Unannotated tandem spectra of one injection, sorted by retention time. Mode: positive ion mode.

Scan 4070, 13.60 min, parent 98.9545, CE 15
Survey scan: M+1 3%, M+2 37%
'79.8817','100'

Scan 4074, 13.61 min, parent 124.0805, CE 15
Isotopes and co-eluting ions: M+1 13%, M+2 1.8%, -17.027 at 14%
'124.0812','100'; '77.0317','51'; '109.0682','37'; '83.0530','27';
'82.0581','21'

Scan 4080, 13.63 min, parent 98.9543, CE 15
'90.2674','100'; '81.2704','55'; '81.2212','40'

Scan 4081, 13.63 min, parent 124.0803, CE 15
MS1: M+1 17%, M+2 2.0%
'124.0811','100'; '111.0863','84'; '85.9431','32'

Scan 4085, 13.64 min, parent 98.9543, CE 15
'61.3226','100'

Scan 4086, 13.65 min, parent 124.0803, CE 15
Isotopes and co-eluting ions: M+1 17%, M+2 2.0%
'124.0819','100'; '68.0442','54'; '76.3497','30'; '88.1258','28'

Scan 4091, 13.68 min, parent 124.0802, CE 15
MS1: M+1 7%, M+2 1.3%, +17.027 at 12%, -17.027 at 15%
'107.0539','100'; '68.0117','62'; '98.0642','53'; '108.0479','25'

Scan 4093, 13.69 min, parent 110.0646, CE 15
'96.0607','100'; '96.0744','62'; '98.9543','53'; '85.0710','53'

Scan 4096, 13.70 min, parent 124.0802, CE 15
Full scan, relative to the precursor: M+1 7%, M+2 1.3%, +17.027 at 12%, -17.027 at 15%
'81.0460','100'; '96.0489','91'; '96.0729','91'; '80.0411','73';
'109.0681','68'

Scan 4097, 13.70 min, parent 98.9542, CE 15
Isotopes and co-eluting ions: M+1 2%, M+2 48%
'66.4953','100'

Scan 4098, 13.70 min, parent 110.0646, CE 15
'70.0587','100'; '94.0419','54'; '98.9546','44'; '83.9308','35';
'110.0646','27'

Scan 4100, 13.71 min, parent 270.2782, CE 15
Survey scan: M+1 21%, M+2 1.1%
'270.2798','100'; '185.0325','57'; '214.0363','57'; '251.3126','39';
'213.0351','33'; '112.9730','31'; '242.0700','31'; '163.9451','29';
'184.1272','26'; '152.0556','25'; '225.0345','24'; '213.0282','23';
'94.1222','23'; '184.0306','23'

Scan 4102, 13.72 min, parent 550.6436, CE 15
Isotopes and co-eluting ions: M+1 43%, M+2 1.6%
'550.6440','100'; '298.3477','12'; '411.6992','2'; '509.9048','2';
'497.9627','2'; '227.1266','2'; '520.7102','2'; '177.0903','1';
'299.9132','1'; '504.4728','1'; '452.7554','1'; '137.1261','1';
'524.6898','1'; '445.2527','1'

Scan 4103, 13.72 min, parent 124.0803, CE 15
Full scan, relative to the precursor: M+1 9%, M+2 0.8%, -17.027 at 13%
'123.0922','100'; '123.0846','62'; '124.0798','43'

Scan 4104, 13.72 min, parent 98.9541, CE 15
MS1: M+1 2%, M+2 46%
'75.9497','100'

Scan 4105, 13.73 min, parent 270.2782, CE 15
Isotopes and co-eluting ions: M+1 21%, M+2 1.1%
'241.0646','100'; '270.2767','81'; '214.0395','68'; '215.0321','62';
'197.0347','60'; '242.0689','60'; '213.0332','58'; '240.0563','51';
'165.0630','42'; '187.0425','35'; '199.0342','35'; '243.0665','27';
'184.0280','27'; '197.0429','27'

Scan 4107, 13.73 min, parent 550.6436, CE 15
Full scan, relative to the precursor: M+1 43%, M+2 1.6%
'550.6436','100'; '298.3445','5'; '528.7117','2'; '484.0956','1';
'296.0866','1'; '299.3447','1'; '356.2565','1'; '270.1005','1';
'313.7173','1'; '349.8776','1'; '311.2955','1'; '333.9917','1';
'504.9285','1'; '300.3620','1'

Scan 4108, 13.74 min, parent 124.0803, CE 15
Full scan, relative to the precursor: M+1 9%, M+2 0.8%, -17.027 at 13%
'86.0901','100'; '79.0246','69'; '111.0862','51'; '124.0791','45';
'93.0369','37'; '107.0514','29'

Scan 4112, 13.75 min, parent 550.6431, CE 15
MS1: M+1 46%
'550.6439','100'; '298.3478','6'; '542.2715','2'; '187.1014','2';
'299.3490','1'; '481.1023','1'; '299.3552','1'; '515.8055','1';
'276.1181','1'; '439.2175','1'; '545.2853','1'; '540.1262','1';
'181.0398','1'; '471.0179','1'

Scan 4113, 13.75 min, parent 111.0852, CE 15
'111.0842','100'; '83.9317','31'; '102.9475','29'; '71.9582','27'

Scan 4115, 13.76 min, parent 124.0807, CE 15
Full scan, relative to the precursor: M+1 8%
'124.0805','100'; '66.0291','35'; '102.3534','21'

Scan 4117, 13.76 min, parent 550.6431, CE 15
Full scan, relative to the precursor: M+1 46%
'550.6432','100'; '298.3484','7'; '299.3513','2'; '498.5551','1';
'487.4484','1'; '280.2691','1'; '327.2470','1'; '135.0884','1';
'329.2436','1'; '548.6974','1'; '444.5069','1'; '310.2465','1';
'395.1899','1'; '477.0807','1'

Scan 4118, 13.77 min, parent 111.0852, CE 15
'70.0581','100'; '111.0833','69'; '98.9554','64'; '100.9505','53';
'97.9474','30'

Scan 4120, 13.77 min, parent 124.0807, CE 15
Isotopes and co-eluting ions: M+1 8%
'111.0813','100'; '86.0083','64'; '124.0812','60'; '81.0376','41'

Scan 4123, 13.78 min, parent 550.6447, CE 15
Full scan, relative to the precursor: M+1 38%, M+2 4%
'550.6440','100'; '298.3499','8'; '482.5753','1'; '226.0578','1';
'360.0866','1'; '474.4211','1'; '483.3717','1'; '427.1170','1';
'420.8815','1'; '474.2626','1'; '310.7907','1'; '503.4042','1';
'329.0879','1'; '281.0985','1'

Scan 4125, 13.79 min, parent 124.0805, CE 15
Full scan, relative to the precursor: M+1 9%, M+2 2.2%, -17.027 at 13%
'124.0812','100'; '124.3390','50'; '123.0943','21'

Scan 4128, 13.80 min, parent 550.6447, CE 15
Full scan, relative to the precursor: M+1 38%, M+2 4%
'550.6433','100'; '298.3489','3'; '285.0956','1'; '299.3533','1';
'399.1436','1'; '471.0203','1'; '479.4767','1'; '531.3427','1';
'129.0648','1'; '429.2610','1'; '326.2159','1'; '438.8924','1';
'495.2810','1'; '370.0909','1'

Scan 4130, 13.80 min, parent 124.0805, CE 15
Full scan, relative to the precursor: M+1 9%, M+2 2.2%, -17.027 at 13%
'96.0483','100'; '108.0616','84'; '97.0685','83'

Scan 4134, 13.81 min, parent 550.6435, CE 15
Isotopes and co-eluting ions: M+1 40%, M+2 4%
'550.6454','100'; '298.3510','5'; '298.3442','3'; '213.1082','2';
'299.3499','2'; '280.9118','1'; '69.0623','1'; '424.1239','1';
'300.3510','1'; '504.5070','1'; '291.2214','1'; '499.2374','1';
'325.0525','1'; '387.3404','1'

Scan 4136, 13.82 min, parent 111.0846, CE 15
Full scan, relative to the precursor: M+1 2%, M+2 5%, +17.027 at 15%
'111.0862','100'; '100.9500','83'; '111.0817','46'; '97.9469','42';
'104.9444','38'

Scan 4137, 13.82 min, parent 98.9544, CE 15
'79.4108','100'; '91.1254','52'

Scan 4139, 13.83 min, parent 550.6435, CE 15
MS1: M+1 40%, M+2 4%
'550.6434','100'; '298.3440','4'; '470.4394','2'; '227.1964','1';
'299.7268','1'; '329.7642','1'; '228.1412','1'; '383.1438','1';
'98.9664','1'; '296.3031','1'; '89.0521','1'; '291.8143','1';
'351.8056','1'; '298.3549','1'

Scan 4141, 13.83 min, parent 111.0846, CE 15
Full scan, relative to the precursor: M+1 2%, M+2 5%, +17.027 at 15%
'111.0826','100'; '59.4428','56'; '103.6587','31'; '72.9312','23'

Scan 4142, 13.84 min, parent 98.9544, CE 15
'98.0636','100'

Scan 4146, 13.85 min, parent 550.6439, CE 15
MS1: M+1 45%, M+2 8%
'550.6445','100'; '298.3475','14'; '335.7644','2'; '299.3523','2';
'363.2343','2'; '409.0097','2'; '227.1977','2'; '520.0871','1';
'529.6148','1'; '300.3479','1'; '431.7672','1'; '499.9146','1';
'311.2961','1'; '424.2687','1'

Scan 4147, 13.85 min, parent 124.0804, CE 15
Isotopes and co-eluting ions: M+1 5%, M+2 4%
'124.0785','100'; '109.0705','94'; '80.0405','80'; '111.0747','71';
'84.0751','58'; '108.0488','43'

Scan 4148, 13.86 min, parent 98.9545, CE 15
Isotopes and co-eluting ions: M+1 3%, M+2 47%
'93.6020','100'; '81.0364','49'

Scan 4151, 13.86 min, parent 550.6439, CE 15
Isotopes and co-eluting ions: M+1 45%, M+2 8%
'550.6440','100'; '298.3494','8'; '326.0226','1'; '468.2914','1';
'299.3501','1'; '395.2170','1'; '528.1835','1'; '506.4033','1';
'526.7997','1'; '509.4290','1'; '484.1264','1'; '499.3429','1';
'81.0644','1'; '474.0090','1'

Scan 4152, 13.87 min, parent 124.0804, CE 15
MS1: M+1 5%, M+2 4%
'124.0837','100'; '106.4499','34'; '56.6749','24'; '121.0834','24';
'69.3001','19'

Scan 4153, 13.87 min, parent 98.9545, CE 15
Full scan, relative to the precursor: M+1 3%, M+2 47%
'73.3536','100'

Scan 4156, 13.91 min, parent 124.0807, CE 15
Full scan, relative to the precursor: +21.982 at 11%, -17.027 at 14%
'63.3699','100'; '59.8949','93'; '76.6949','93'

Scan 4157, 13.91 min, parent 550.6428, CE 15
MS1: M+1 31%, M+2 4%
'550.6444','100'; '298.3460','6'; '296.3345','2'; '460.2311','2';
'541.3987','2'; '452.9094','2'; '548.5114','1'; '419.2484','1';
'411.2537','1'; '439.7700','1'; '69.0148','1'; '470.0495','1';
'109.0944','1'; '193.0994','1'

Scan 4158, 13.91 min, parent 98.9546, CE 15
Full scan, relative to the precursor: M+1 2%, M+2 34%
'63.7396','100'; '94.2839','100'

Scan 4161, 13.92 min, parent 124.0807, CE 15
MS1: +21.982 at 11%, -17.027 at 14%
'124.0799','100'; '82.0576','77'

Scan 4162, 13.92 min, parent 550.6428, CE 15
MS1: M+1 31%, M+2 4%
'550.6432','100'; '298.3458','7'; '298.3542','4'; '227.2004','3';
'299.3447','3'; '123.1116','2'; '251.1010','2'; '533.0429','2';
'202.1291','2'; '302.3705','1'; '484.8554','1'; '393.9403','1';
'485.3736','1'; '513.3596','1'

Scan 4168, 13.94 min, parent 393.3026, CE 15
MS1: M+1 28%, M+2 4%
'393.3011','100'; '150.0230','9'; '272.1948','8'; '148.0824','7';
'223.0782','7'; '181.0620','6'; '65.0329','6'; '137.1003','6';
'340.8041','5'; '223.8928','5'; '301.1779','5'; '233.0684','5';
'121.0223','4'; '287.1917','4'

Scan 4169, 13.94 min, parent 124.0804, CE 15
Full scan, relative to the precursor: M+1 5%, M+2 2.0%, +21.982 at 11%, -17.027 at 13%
'76.3000','100'; '57.2841','77'; '124.0812','73'; '97.0680','68'

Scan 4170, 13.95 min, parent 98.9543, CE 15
'65.8148','100'; '60.8834','90'

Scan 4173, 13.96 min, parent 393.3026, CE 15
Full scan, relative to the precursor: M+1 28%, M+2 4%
'393.2983','100'; '393.3085','35'; '195.0155','23'; '105.0385','19';
'152.1365','14'; '152.1095','13'; '312.1928','13'; '318.3252','11';
'281.1771','11'; '316.1178','10'; '225.1040','10'; '165.0072','9';
'170.9802','9'; '93.0497','7'

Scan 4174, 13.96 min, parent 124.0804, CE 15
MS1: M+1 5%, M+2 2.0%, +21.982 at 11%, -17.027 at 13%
'81.0376','100'; '124.0824','68'

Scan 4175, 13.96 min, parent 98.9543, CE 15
'92.8780','100'

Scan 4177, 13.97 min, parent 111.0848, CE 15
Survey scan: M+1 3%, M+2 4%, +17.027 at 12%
'86.8909','100'; '63.0626','78'; '69.9935','57'; '75.8800','56';
'91.1117','56'; '90.9385','53'; '100.9480','47'; '65.9704','45';
'72.0253','42'; '84.1108','39'; '92.8992','38'; '99.9296','37';
'70.8957','36'; '98.9527','35'

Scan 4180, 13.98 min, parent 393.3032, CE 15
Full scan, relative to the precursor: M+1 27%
'393.3032','100'; '340.2795','24'; '226.1128','16'; '216.9819','15';
'281.9266','15'; '149.0191','14'; '261.2617','13'; '126.9465','11';
'165.1365','11'; '227.1848','11'; '245.1133','11'; '350.3401','10';
'115.0465','10'; '285.1359','10'

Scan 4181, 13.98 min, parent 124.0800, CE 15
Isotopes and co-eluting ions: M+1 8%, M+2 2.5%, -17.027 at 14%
'109.9670','100'; '124.0836','94'; '64.0195','85'; '124.0774','62'

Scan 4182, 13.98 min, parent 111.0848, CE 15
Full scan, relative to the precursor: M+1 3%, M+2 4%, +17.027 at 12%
'98.9537','100'; '111.0861','88'; '81.9294','47'

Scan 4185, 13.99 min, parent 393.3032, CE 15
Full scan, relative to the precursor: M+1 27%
'393.3048','100'; '352.0776','17'; '281.1672','9'; '241.0653','9';
'354.2926','9'; '155.0993','9'; '150.0240','8'; '310.3040','7';
'81.0376','7'; '312.1502','7'; '257.0113','6'; '225.1088','5';
'346.7562','4'; '355.1613','4'

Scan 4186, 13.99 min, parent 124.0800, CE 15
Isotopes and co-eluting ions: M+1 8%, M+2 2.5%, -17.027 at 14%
'95.0527','100'; '124.0770','90'; '124.0807','34'

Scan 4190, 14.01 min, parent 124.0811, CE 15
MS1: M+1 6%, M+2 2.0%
'87.0560','100'; '93.9625','75'; '109.0567','54'; '93.9711','53'

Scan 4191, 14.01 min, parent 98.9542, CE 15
'99.0489','100'

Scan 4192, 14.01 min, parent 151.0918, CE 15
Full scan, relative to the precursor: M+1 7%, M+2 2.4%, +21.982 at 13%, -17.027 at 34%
'110.0624','100'; '72.9302','63'; '112.0674','39'; '111.0746','36';
'96.0456','25'; '109.0670','25'; '97.0512','23'

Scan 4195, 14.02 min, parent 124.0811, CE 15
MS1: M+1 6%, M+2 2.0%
'124.0807','100'

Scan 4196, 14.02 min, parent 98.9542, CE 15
'65.0419','100'

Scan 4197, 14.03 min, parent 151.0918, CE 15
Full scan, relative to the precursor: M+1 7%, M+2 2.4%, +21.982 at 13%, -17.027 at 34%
'112.0785','100'; '110.0669','71'; '97.0684','69'; '118.0570','54';
'111.0861','46'; '137.1030','40'; '151.0894','37'; '144.1028','31';
'135.0719','29'; '91.0459','28'; '122.0638','28'; '74.9304','23';
'96.0484','23'; '114.0973','23'

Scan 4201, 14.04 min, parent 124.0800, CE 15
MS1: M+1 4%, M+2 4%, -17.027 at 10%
'106.9951','100'; '83.0529','96'; '111.0846','96'; '69.0794','77'

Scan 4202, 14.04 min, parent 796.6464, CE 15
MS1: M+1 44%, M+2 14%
'227.1974','100'; '796.6525','35'; '796.6393','26'; '228.2016','15';
'228.1961','7'; '722.8148','5'; '654.3678','5'; '787.8442','4';
'284.2697','3'; '198.0868','3'; '277.3075','3'; '504.2429','2';
'290.8442','2'; '777.0157','2'

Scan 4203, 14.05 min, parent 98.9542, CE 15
'79.8874','100'

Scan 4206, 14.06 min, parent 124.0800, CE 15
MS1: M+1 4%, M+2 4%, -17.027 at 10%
'90.0266','100'; '84.0739','69'; '73.7312','31'; '111.0842','25';
'114.3198','25'

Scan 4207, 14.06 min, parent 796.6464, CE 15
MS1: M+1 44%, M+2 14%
'227.1971','100'; '796.6422','47'; '228.2012','12'; '573.1656','3';
'552.4850','3'; '591.1168','3'; '284.2692','3'; '296.2081','2'

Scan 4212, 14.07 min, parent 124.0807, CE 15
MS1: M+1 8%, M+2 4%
'87.3120','100'; '68.8112','71'; '95.4447','54'; '107.0519','49';
'121.9730','49'; '94.1339','43'

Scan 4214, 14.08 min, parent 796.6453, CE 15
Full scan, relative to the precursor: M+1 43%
'227.1978','100'; '796.6462','30'; '228.2021','17'; '248.1522','3';
'736.1905','3'; '271.2207','3'; '560.3727','2'; '481.3982','2'

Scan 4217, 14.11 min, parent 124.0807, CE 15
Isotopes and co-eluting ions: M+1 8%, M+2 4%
'124.0802','100'; '97.0665','40'; '81.0378','27'; '67.0286','23';
'108.0601','23'; '110.0766','19'; '105.1258','16'

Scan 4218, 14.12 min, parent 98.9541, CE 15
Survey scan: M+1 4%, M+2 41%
'63.2706','100'; '69.2179','93'

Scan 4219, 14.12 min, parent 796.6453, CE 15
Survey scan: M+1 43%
'227.1981','100'; '796.6498','37'; '228.2012','16'; '227.8151','3';
'523.4835','3'; '109.0937','2'

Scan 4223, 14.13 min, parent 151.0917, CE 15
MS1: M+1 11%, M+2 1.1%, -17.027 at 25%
'111.0723','100'; '99.0205','89'; '126.0959','79'; '110.0627','66';
'135.0467','54'; '111.0654','51'; '109.0658','43'; '110.0771','40';
'135.0986','37'; '124.0806','34'; '95.0522','31'; '110.0703','30';
'111.0824','29'

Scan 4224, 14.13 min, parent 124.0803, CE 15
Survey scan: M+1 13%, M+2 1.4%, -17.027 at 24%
'107.0534','100'; '110.0398','70'; '105.9610','46'; '97.0663','35';
'79.0465','33'; '84.9375','33'; '69.9357','32'

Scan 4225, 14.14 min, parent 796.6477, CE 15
'227.1971','100'; '796.6462','55'; '228.2023','21'; '373.8288','5';
'227.2357','3'; '110.0961','2'; '225.0894','2'; '474.3060','2';
'569.8859','2'; '746.7708','2'

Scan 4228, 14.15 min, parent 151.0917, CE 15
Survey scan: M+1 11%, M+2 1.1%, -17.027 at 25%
'110.0657','100'; '95.0535','77'; '117.0381','55'; '136.1102','53';
'97.0705','37'; '124.0807','37'; '137.0816','37'; '82.0570','27';
'126.0930','24'; '111.0596','22'

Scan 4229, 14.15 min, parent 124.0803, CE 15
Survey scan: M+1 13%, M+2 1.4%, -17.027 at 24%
'124.0767','100'; '107.0555','55'; '124.0810','54'

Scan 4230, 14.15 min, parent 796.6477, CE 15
'227.1974','100'; '796.6447','34'; '228.2005','21'; '417.1390','5';
'98.0217','5'; '654.3989','3'; '272.0316','3'; '369.7629','3';
'573.3152','3'; '355.2296','3'; '631.2668','3'; '549.0952','2';
'57.0634','2'; '111.0350','2'

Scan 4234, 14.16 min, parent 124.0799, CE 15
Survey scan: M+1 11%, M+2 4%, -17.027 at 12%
'80.0427','100'; '85.6384','76'; '100.6969','73'; '77.8832','60';
'102.6618','60'; '88.6694','53'; '86.8049','47'

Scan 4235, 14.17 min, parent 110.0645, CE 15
'97.8417','100'

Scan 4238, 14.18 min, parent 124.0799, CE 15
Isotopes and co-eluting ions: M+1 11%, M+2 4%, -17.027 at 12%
'124.0812','100'; '84.0727','85'; '83.0534','45'; '90.9681','33';
'82.0454','31'

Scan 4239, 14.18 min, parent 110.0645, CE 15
'80.0235','100'; '95.0552','60'

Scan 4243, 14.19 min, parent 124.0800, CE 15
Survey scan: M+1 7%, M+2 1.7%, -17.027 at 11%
'110.0749','100'; '124.0810','85'; '83.0628','46'; '97.0705','39';
'124.0766','20'

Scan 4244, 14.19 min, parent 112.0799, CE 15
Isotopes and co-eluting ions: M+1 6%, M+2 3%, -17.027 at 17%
'72.5201','100'; '95.0555','60'; '112.0835','57'; '73.2087','49';
'95.2358','40'; '50.5027','38'

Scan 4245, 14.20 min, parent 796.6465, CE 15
'227.1984','100'; '796.6422','24'; '228.1996','10'; '93.0659','4';
'631.7950','3'; '149.0922','3'; '733.9730','2'; '608.9885','2'

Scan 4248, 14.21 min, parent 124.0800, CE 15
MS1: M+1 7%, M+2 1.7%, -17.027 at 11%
'66.0259','100'; '83.0530','74'

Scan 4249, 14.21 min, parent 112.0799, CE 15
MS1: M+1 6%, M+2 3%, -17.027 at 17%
'102.9665','100'

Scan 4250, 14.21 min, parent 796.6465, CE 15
'227.1970','100'; '796.6475','49'; '228.1983','15'; '762.6128','4';
'109.0937','3'; '264.1027','3'; '482.1255','3'; '714.4355','3';
'715.4673','3'; '736.4987','3'; '750.5355','3'; '183.1651','2';
'523.3695','2'; '123.1110','2'

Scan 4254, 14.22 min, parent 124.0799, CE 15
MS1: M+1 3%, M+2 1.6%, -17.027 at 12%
'83.0523','100'; '105.1595','85'; '96.0602','80'; '97.3884','65';
'51.6428','58'; '109.4314','55'; '77.1495','52'; '107.0519','38'

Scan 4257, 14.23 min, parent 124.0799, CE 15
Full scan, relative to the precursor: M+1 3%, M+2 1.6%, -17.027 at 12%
'96.0504','100'; '124.0792','79'; '106.7617','56'; '83.0518','50'

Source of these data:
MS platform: Waters SYNAPT G2-S
